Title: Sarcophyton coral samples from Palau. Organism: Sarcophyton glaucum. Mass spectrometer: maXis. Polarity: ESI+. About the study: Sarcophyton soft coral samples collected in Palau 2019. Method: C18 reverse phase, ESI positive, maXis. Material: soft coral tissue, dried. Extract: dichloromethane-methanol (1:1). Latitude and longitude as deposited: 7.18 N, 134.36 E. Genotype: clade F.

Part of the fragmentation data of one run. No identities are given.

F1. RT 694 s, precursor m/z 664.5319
136.0489 <3>,
344.2849 <15>,
345.2875 <5>,
346.2998 <3>,
408.2844 <34>,
409.2871 <10>,
410.2905 <3>,
599.5025 <8>,
600.5284 <36>,
601.5368 <16>,
602.5487 <3>,
661.5347 <4>,
662.5487 <7>,
664.5331 <100>

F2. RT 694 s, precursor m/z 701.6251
108.0223 <41>,
158.9434 <4>,
226.9353 <10>,
321.1566 <7>,
336.3167 <100>,
337.3210 <23>,
358.3029 <4>,
382.3091 <7>,
400.3181 <74>,
401.3195 <18>,
402.3192 <6>,
422.2974 <7>,
640.5659 <5>,
699.5564 <6>

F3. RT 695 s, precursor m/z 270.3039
69.0393 <3>,
128.1204 <3>,
158.1704 <2>,
184.1873 <5>,
186.2035 <28>,
187.2096 <4>,
204.0470 <3>,
226.2380 <10>,
270.3038 <100>

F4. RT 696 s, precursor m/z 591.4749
93.0427 <2>,
123.0183 <2>,
262.2394 <15>,
263.2440 <3>,
280.2485 <4>,
307.1927 <15>,
308.1987 <5>,
310.2940 <3>,
588.5505 <14>,
589.3798 <3>,
589.4401 <3>,
589.5526 <3>,
589.9120 <2>,
591.4744 <100>

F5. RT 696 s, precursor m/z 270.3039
83.0558 <2>,
134.9824 <2>,
184.1870 <5>,
186.2032 <31>,
187.2095 <3>,
204.0436 <3>,
226.2381 <9>,
227.2397 <3>,
270.3040 <100>

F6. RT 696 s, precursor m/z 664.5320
344.2832 <12>,
346.3004 <6>,
406.2719 <4>,
408.2852 <26>,
409.2828 <7>,
410.2961 <5>,
593.4766 <4>,
599.5084 <6>,
600.5316 <38>,
601.5279 <11>,
602.5339 <4>,
661.5391 <21>,
662.5224 <16>,
664.5302 <100>

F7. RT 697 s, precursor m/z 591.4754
93.0434 <3>,
119.0621 <2>,
121.0742 <2>,
123.0945 <1>,
250.2448 <1>,
262.2408 <17>,
280.2527 <3>,
307.1942 <20>,
307.2486 <1>,
308.1965 <4>,
588.5483 <7>,
589.4025 <2>,
589.5455 <3>,
591.4733 <100>

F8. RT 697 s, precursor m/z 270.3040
100.0500 <3>,
100.0847 <2>,
102.1011 <5>,
142.1379 <3>,
184.1896 <3>,
186.2043 <36>,
204.0460 <3>,
226.2369 <19>,
227.2488 <2>,
254.2306 <2>,
268.2542 <3>,
268.2902 <2>,
270.3033 <100>

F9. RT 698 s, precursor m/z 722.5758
349.1884 <3>,
374.2967 <12>,
376.3112 <3>,
438.2977 <34>,
439.3003 <8>,
590.5544 <3>,
591.4784 <10>,
658.5742 <24>,
659.5795 <13>,
685.4379 <9>,
719.4981 <3>,
719.5598 <10>,
720.5695 <6>,
722.5744 <100>

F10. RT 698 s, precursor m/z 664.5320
344.2802 <23>,
406.2712 <12>,
408.2847 <37>,
409.2840 <10>,
593.4731 <7>,
598.5228 <12>,
599.4957 <11>,
600.5277 <38>,
601.5381 <12>,
603.4651 <9>,
661.5399 <23>,
662.4526 <7>,
662.5331 <27>,
664.5337 <100>

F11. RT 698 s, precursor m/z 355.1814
176.0571 <6>,
181.0615 <7>,
209.0614 <12>,
213.0913 <6>,
282.3021 <7>,
300.3147 <24>,
301.3251 <11>,
322.1701 <6>,
353.1631 <17>,
355.1813 <100>

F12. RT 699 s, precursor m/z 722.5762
349.1931 <2>,
374.2959 <12>,
375.2980 <5>,
438.2980 <28>,
439.3030 <7>,
590.5441 <4>,
658.5771 <22>,
659.5777 <11>,
660.5786 <3>,
685.4432 <7>,
686.4453 <3>,
719.5570 <6>,
720.5323 <4>,
722.5752 <100>
